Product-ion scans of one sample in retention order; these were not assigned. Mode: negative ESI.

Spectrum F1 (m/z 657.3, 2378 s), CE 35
> 30 % at m/z 528.4 639.3.
5–30 % at m/z 413.3 266.2 595.4 640.4 613.4 510.3 243.2 487.4.
≤ 5 % at m/z 615.4 270.2 199.1 248.2 431.2.

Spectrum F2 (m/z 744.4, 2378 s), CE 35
> 30 % at m/z 599.4 714.5 629.5 726.4.
5–30 % at m/z 572.4 696.5 573.5 725.7 330.3 429.4 727.3.
≤ 5 % at m/z 543.5 670.4 611.4 581.5 412.0 708.3 669.4.

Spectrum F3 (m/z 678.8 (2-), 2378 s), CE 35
> 30 % at m/z 630.1 1278.6 1260.6 538.0 621.3 1261.6 1279.7.
5–30 % at m/z 669.9 1163.8 1076.7 622.0 546.9 1242.6 1094.7 529.2 661.3 1226.5 1113.8.
≤ 5 % at m/z 1077.8 612.9 547.5 480.3 1058.4 1095.6 572.7 1243.7 1164.6 633.4.

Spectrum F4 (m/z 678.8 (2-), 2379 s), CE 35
> 30 % at m/z 630.2 1278.7 621.5 1260.6 538.0 1261.6 1279.7 669.9.
5–30 % at m/z 1077.5 1262.7 1094.7 547.3 670.5 1163.7 1280.7 622.5 1164.6 1076.6 528.7 661.4 581.6 480.6 631.1 509.4 1095.6 1242.6 539.0 1058.6.

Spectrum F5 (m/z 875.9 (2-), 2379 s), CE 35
> 30 % at m/z 795.1 831.1.
5–30 % at m/z 816.2 857.9 846.2.
≤ 5 % at m/z 837.1 858.5 786.1.

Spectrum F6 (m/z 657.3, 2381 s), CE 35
> 30 % at m/z 528.3 639.3.
5–30 % at m/z 413.3 266.2 595.4 613.5 640.6 243.1 487.2.
≤ 5 % at m/z 510.2 248.1 615.3 369.4 430.5 648.0 443.4 220.2.

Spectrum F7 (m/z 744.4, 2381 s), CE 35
> 30 % at m/z 599.4 714.5 629.5.
5–30 % at m/z 726.6 572.4 696.5 726.0 573.4 611.4 330.2 429.4.
≤ 5 % at m/z 581.5 593.4 543.4 727.4 670.5 285.2 525.2 412.4.

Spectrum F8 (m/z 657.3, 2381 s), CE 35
> 30 % at m/z 528.3 639.3 529.4 640.4.
5–30 % at m/z 413.2 266.2 613.4 243.2 641.5 595.5 510.3 487.3 414.3 615.4 614.3 596.5.
≤ 5 % at m/z 248.2 430.5 488.4 267.2 616.4 443.3 425.5 225.2.

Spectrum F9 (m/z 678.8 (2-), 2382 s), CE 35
> 30 % at m/z 630.1 1260.6 621.3 1278.6 1261.7 1279.7 537.8.
5–30 % at m/z 1163.6 669.7 670.5 538.5 1243.0 1076.8 1145.7 1226.3 1077.8 480.5 1094.5 622.1 547.4 1164.6 660.9 489.9 1262.8 509.3 500.5 528.7.
≤ 5 % at m/z 550.6.

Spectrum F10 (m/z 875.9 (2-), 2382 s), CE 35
> 30 % at m/z 795.0 830.9.
5–30 % at m/z 858.0 846.1 815.9 785.7.
≤ 5 % at m/z 836.9 730.4 821.8 831.6.

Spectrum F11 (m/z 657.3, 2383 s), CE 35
> 30 % at m/z 528.3 639.3 529.4 640.4.
5–30 % at m/z 413.3 266.1 613.5 595.4 414.4 487.4 641.4 243.1 614.4 615.5 248.2.
≤ 5 % at m/z 510.3 596.3 488.5 616.6 430.3 431.4 511.3 267.1.

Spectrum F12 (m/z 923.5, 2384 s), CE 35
> 30 % at m/z 879.5.
5–30 % at m/z 817.4 835.5.
≤ 5 % at m/z 861.4.

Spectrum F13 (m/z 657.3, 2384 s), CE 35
> 30 % at m/z 529.4 640.3 641.4 530.4.
5–30 % at m/z 528.5 414.4 596.4 614.6 616.4 642.4 413.3 267.3 266.2 615.5 244.2 511.3 243.1.
≤ 5 % at m/z 415.4 488.5 248.2 597.3 431.4 486.2 489.4 512.3 496.9 595.4 620.1.

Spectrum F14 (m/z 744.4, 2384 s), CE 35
> 30 % at m/z 599.4 600.4 715.5 726.4 714.5 727.4 629.4 630.5.
5–30 % at m/z 697.3 696.3 736.0 330.3 573.5 582.3 611.4 429.4 594.6 285.4 670.5 430.4 637.4 331.3.
≤ 5 % at m/z 728.4 574.3 612.6 482.6 543.6 730.6.

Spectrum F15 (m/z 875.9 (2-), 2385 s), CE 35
> 30 % at m/z 794.9.
5–30 % at m/z 830.9 857.8 815.9 837.1 785.7 786.4.
≤ 5 % at m/z 831.6 843.1 730.1 845.9 858.5 822.3 779.7 795.6 845.3 802.5 813.2.

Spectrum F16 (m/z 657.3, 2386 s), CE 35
> 30 % at m/z 528.4 639.3 529.3 640.3.
5–30 % at m/z 413.3 266.1 613.5 641.5 243.2 595.4 414.3 487.4 615.5 614.5.
≤ 5 % at m/z 596.4 510.3 248.2 267.2 488.3 616.4 430.3.

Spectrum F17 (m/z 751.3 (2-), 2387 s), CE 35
> 30 % at m/z 736.5 626.0 686.9 727.6 830.5 672.2 617.0.
5–30 % at m/z 678.2 733.7 687.5 1234.5 634.5 742.6 1235.6 831.4 561.5 663.1 669.3 458.2 576.8 734.6 647.0.
≤ 5 % at m/z 602.1 643.6 586.1 673.5 718.6 1269.6.

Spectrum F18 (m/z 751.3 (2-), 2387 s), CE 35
> 30 % at m/z 626.1 687.1 736.4 737.0 742.5 727.6 617.0 672.3 830.4 678.2 733.6.
5–30 % at m/z 1234.5 634.7 831.5 1235.5 688.0 669.0 673.3 721.7 663.1 679.0 728.5 1154.8 458.1 643.4 608.0 734.4 712.6.

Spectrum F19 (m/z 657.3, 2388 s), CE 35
> 30 % at m/z 529.3 530.5 641.5 640.3.
5–30 % at m/z 528.3 414.4 415.3 597.5 413.3 616.5 266.1 614.5 615.7 267.2 488.4 642.4 243.2 249.2.
≤ 5 % at m/z 596.4 619.9 248.1 617.4 244.1 396.7 489.4 511.5 391.4 431.4.

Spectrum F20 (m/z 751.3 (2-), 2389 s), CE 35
> 30 % at m/z 687.1 626.0 736.4 727.7 617.0 737.0 830.4 672.2 1234.5 733.7 678.1.
5–30 % at m/z 634.4 742.5 1235.6 831.4 663.0 669.1 647.1 414.8 561.4 635.0 721.3 643.7 601.9 577.0 678.9 927.5 654.0.

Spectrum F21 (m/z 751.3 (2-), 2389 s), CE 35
> 30 % at m/z 736.6 687.1 626.1 617.0 727.7 830.4 742.6.
5–30 % at m/z 672.3 733.7 1234.5 678.2 1235.5 634.3 663.2 831.4 734.4 635.0 737.4 611.0 1236.5 561.3 577.1 458.2 618.0 673.5 669.0 643.4 1269.6.

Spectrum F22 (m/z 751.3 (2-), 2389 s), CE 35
> 30 % at m/z 737.1 687.2 626.1 742.6 736.4 727.7 617.1 830.5 672.3 733.7 678.2.
5–30 % at m/z 1234.5 1235.6 831.4 635.2 728.5 688.1 673.4 663.2 634.4 743.4 561.6 734.6 669.2 627.0 617.9 678.9 458.3.

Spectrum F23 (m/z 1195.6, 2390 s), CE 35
> 30 % at m/z 1177.6 1165.6 1151.7 1178.7.
5–30 % at m/z 977.5 1133.6 1121.5 1134.7 1147.7 947.5 1148.6 1034.6 1103.6 1016.5 854.6 1060.5 880.5 1104.5 1159.7 767.6 836.4 1116.5 850.6.
≤ 5 % at m/z 959.5 670.3 986.5 1151.1 965.5.

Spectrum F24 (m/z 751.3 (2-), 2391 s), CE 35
> 30 % at m/z 626.0 687.1 736.5 727.6 830.5 617.1 733.7 1234.5 672.3 737.1.
5–30 % at m/z 634.5 678.6 663.1 742.4 669.1 678.0 1235.6 831.5 561.7 414.8 458.3 602.1 743.0 1154.7 643.6 721.3 1008.5 673.4.

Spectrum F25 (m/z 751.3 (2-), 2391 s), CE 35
> 30 % at m/z 736.7 626.1 687.2 727.6 617.1 742.5 672.3 830.4.
5–30 % at m/z 733.8 634.5 1234.5 1235.6 678.2 728.4 663.1 831.4 737.5 679.1 626.9 576.9 1154.5 608.1 669.6 673.5 1269.4 561.6 610.8 927.4.

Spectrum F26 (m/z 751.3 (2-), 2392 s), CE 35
> 30 % at m/z 736.7 626.2 687.2 727.7 617.2 830.4 672.3.
5–30 % at m/z 742.4 743.0 733.7 678.2 1234.5 737.5 831.4 1235.5 634.5 688.0 635.2 734.6 663.0 561.6 679.1 668.9 728.6 647.2 721.6 618.0 458.3.

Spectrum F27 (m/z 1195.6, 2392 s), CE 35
> 30 % at m/z 1177.6 1165.7 1151.6 1178.6 977.5.
5–30 % at m/z 1133.6 1121.6 1134.5 1147.6 947.6 1148.5 880.6 1060.6 1016.6 959.5 1104.6 1034.5 1103.6 1160.7 854.6 836.5 767.5 1159.5 850.6.
≤ 5 % at m/z 986.6 670.5 929.6 965.5.

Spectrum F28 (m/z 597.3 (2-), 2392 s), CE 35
> 30 % at m/z 575.6.
5–30 % at m/z 566.8 582.6 560.6 445.4 567.5 588.7 482.4.
≤ 5 % at m/z 460.4 508.1 551.9 516.8 977.5.

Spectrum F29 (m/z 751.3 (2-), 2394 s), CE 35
> 30 % at m/z 736.7 626.1 687.1 727.6 617.1 742.4 830.4 678.1.
5–30 % at m/z 672.3 743.0 733.8 1234.5 634.6 1235.5 737.5 831.5 728.5 561.7 673.2 734.5 663.1 618.0 669.0 688.0 627.0 678.9 1269.5 458.2.

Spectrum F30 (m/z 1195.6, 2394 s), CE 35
> 30 % at m/z 1177.6 1165.7 1151.6 1178.6.
5–30 % at m/z 1133.6 977.5 1121.6 1134.6 1147.6 947.5 880.6 1103.7 1016.6 1148.7 767.6 1034.6 1060.6 1104.6 836.5 965.4 1159.5 854.4 1160.6 850.5.
≤ 5 % at m/z 959.6 986.7 670.4 792.5.

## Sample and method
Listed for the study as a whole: food metagenome, blank sample
MS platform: LTQ-FT (Thermo Fisher Scientific)
Sample: organism: food metagenome; food: Lactic acid bacteria beverages
Project: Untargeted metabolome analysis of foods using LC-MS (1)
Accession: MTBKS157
